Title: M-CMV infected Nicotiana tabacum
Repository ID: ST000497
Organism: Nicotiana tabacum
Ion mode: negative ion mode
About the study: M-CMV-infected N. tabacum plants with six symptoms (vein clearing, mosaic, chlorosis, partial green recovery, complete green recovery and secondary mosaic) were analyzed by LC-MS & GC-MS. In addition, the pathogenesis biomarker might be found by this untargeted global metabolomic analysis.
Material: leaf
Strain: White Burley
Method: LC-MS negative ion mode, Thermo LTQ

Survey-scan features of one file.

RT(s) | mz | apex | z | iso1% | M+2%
326 | 277.3 | 1.7e6 | 1 | 18 | 2
326 | 295.3 | 2.8e4 | 1 | 21 | -
326 | 833.6 | 9.2e3 | - | - | -
326 | 722.7 | 8.4e3 | 1 | 52 | -
326 | 595.5 | 2.0e4 | 1 | 39 | -
326 | 834.6 | 8.5e3 | - | - | -
326 | 386.3 | 7.9e3 | - | - | -
326 | 395.4 | 6.8e3 | - | - | -
327 | 325.3 | 2.0e5 | 1 | 24 | 9
327 | 386.9 | 6.9e4 | 1 | 18 | 10
327 | 656.6 | 8.7e3 | 1 | 57 | -
327 | 670.7 | 8.5e3 | 1 | 44 | -
327 | 669.6 | 6.8e3 | - | - | -
327 | 265.3 | 6.7e3 | 1 | 30 | -
327 | 411.5 | 1.8e4 | 1 | 34 | -
327 | 476.5 | 7.9e3 | - | - | -
327 | 485.2 | 4.9e4 | 1 | 21 | 7
327 | 293.3 | 2.8e4 | - | - | -
327 | 106.3 | 8.9e3 | - | - | -
327 | 171.2 | 6.9e3 | - | - | -
328 | 242.3 | 2.5e4 | 1 | 19 | -
328 | 244.3 | 1.1e4 | - | - | -
328 | 301.3 | 6.8e4 | 1 | 21 | -
328 | 815.7 | 3.3e4 | 1 | 52 | -
328 | 883.3 | 1.4e4 | - | - | -
328 | 262.3 | 8.2e3 | - | - | -
329 | 653.4 | 1.7e4 | 1 | 40 | -
329 | 407.4 | 1.1e4 | 1 | 27 | -
329 | 455.2 | 6.7e3 | 1 | 36 | -
329 | 271.3 | 9.3e4 | 1 | 17 | 3
329 | 433.4 | 4.8e4 | 1 | 23 | -
329 | 507.4 | 4.0e4 | 1 | 35 | -
329 | 269.3 | 2.6e4 | - | - | -
329 | 270.6 | 2.2e4 | - | - | -
329 | 379.4 | 2.1e4 | 1 | 28 | -
329 | 555.5 | 3.5e4 | 1 | 24 | -
329 | 935.4 | 2.0e4 | 1 | 54 | -
329 | 817.7 | 1.5e4 | 1 | 53 | -
329 | 632.7 | 1.2e4 | - | - | -
329 | 592.7 | 9.6e3 | - | - | -
330 | 481.4 | 1.7e5 | 1 | 31 | -
330 | 241.3 | 8.2e4 | - | - | -
330 | 370.6 | 6.8e3 | - | - | -
330 | 291.4 | 1.0e4 | - | - | -
330 | 248.3 | 1.0e4 | - | - | -
331 | 279.3 | 6.7e5 | 1 | 20 | -
331 | 675.3 | 2.7e5 | 1 | 32 | 10
331 | 339.3 | 9.5e4 | 1 | 19 | 9
331 | 401.0 | 2.8e4 | 1 | 18 | -
331 | 394.3 | 1.9e4 | 1 | 28 | -
331 | 697.3 | 1.3e4 | - | - | -
331 | 396.5 | 9.6e3 | - | - | -
331 | 483.4 | 5.1e4 | 1 | 23 | -
331 | 371.3 | 7.8e3 | - | - | -
331 | 695.2 | 7.1e3 | - | - | -
331 | 400.3 | 6.9e3 | - | - | -
331 | 253.3 | 1.5e5 | - | - | -
331 | 205.2 | 6.4e4 | 1 | 18 | -
331 | 373.2 | 1.3e4 | - | - | -
331 | 399.0 | 9.4e3 | - | - | -
331 | 337.4 | 7.6e3 | - | - | -
332 | 886.3 | 1.6e4 | - | - | -
332 | 359.4 | 1.2e4 | - | - | -
332 | 610.7 | 9.3e3 | - | - | -
332 | 835.0 | 8.2e3 | 1 | 62 | -
332 | 461.5 | 8.2e3 | 1 | 44 | -
332 | 910.1 | 7.3e3 | - | - | -
332 | 329.0 | 7.2e3 | - | - | -
332 | 869.4 | 6.9e3 | - | - | -
332 | 305.3 | 7.0e5 | 1 | 20 | 2
332 | 331.4 | 3.1e5 | 1 | 25 | 9
332 | 884.2 | 9.5e4 | - | - | -
332 | 870.4 | 4.0e4 | 1 | 55 | -
332 | 447.5 | 2.6e4 | - | - | -
332 | 611.1 | 2.3e4 | 1 | 32 | -
332 | 712.6 | 2.0e4 | 1 | 44 | -
332 | 908.1 | 1.9e4 | - | - | -
332 | 405.5 | 1.7e4 | - | - | -
332 | 485.5 | 1.5e4 | - | - | -
332 | 92.3 | 1.4e4 | - | - | -
332 | 267.4 | 1.4e4 | 1 | 24 | -
332 | 348.4 | 7.5e3 | - | - | -
332 | 372.5 | 7.4e3 | - | - | -
332 | 728.7 | 6.6e3 | - | - | -
333 | 571.5 | 2.5e4 | - | - | -
333 | 317.0 | 9.4e3 | - | - | -
333 | 834.6 | 9.0e3 | - | - | -
333 | 354.7 | 6.7e3 | - | - | -
333 | 675.4 | 2.5e5 | 1 | 37 | 10
333 | 644.8 | 1.6e4 | - | - | -
333 | 869.7 | 1.4e4 | - | - | -
333 | 697.5 | 9.5e3 | 1 | 53 | -
334 | 483.4 | 6.2e4 | 1 | 23 | -
334 | 489.4 | 4.0e4 | 1 | 25 | -
334 | 409.4 | 2.1e4 | - | - | -
334 | 357.5 | 6.7e3 | - | - | -
334 | 286.5 | 1.0e5 | 1 | 19 | -
334 | 285.6 | 3.3e4 | - | - | -
334 | 301.4 | 2.3e4 | 1 | 27 | -
334 | 381.5 | 7.6e3 | - | - | -
